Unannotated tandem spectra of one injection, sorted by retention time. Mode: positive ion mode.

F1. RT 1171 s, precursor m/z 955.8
strong (>30%): 937.7 741.7
medium (5-30%): 639.7 621.6 497.2 443.4
weak (<5%): 657.5 479.5 457.4

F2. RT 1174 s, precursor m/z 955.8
strong (>30%): 937.8 741.6
medium (5-30%): 639.5 621.6
weak (<5%): 657.5 653.6 425.1

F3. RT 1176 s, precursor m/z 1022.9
strong (>30%): 955.7 937.9 741.6 657.5 639.6 621.5 449.4
medium (5-30%): 973.7 937.2 671.7 653.6 603.6 595.7 531.4 515.5 463.4 443.4 431.4 429.4 425.5 389.4 331.3
weak (<5%): 635.7 577.6 533.4 497.4 451.5 413.4

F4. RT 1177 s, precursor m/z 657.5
strong (>30%): 639.6
medium (5-30%): 621.6 613.7 443.5 429.4 425.5
weak (<5%): 577.5 513.5 235.1

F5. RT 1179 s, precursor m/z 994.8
strong (>30%): 927.7 909.7 713.6 657.6 639.5 621.5 449.4
medium (5-30%): 945.8 891.7 603.5 595.5 531.4 515.3 443.5 431.4 429.5 425.4 331.2
weak (<5%): 671.6 577.6 513.4 497.4 413.4 389.3

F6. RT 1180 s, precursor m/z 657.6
strong (>30%): 639.6
medium (5-30%): 621.5 603.7 525.4 515.6 513.6 497.2 487.4 449.4 443.4 429.5 425.5 389.4 331.3
weak (<5%): 613.8 545.4 451.5 319.1 201.2

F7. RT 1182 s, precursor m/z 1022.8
strong (>30%): 955.7 937.7 741.7 657.6 639.6 621.6 449.3
medium (5-30%): 973.8 919.7 671.6 653.6 603.6 595.6 531.4 515.5 443.5 431.4 429.3 331.3
weak (<5%): 635.6 577.5 513.4 497.4 463.5 425.4 405.3

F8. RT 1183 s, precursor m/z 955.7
strong (>30%): 937.9 741.6
medium (5-30%): 937.3 639.6 621.6
weak (<5%): 653.6 425.5

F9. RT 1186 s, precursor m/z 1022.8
strong (>30%): 955.8 937.8 741.7 657.5 639.6 621.5 449.4
medium (5-30%): 973.7 671.5 653.6 635.5 629.4 603.5 595.6 531.5 515.4 497.5 463.4 443.5 431.4 429.4
weak (<5%): 919.7 331.3

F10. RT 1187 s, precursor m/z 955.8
strong (>30%): 937.8 741.6
medium (5-30%): 657.6 639.5 621.5 603.7 515.5 497.5 425.5
weak (<5%): 455.3

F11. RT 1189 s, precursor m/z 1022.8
strong (>30%): 955.7 937.7 741.6 657.5 639.5 621.6 449.3
medium (5-30%): 973.8 955.1 671.6 653.5 603.6 531.4 515.5 497.5 443.4 429.4 425.4 413.4 331.2
weak (<5%): 919.7 635.7 595.6 463.4

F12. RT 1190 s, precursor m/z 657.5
strong (>30%): 639.6
medium (5-30%): 621.5 613.5 577.6 531.5 449.5 443.5 429.4 425.4 389.5 307.3
weak (<5%): 469.4 411.4 329.3

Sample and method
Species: Celastrus orbiculatus
Instrument: Thermo LTQ
Project: 20200424 Celastrace orbiculatus CBNU
Repository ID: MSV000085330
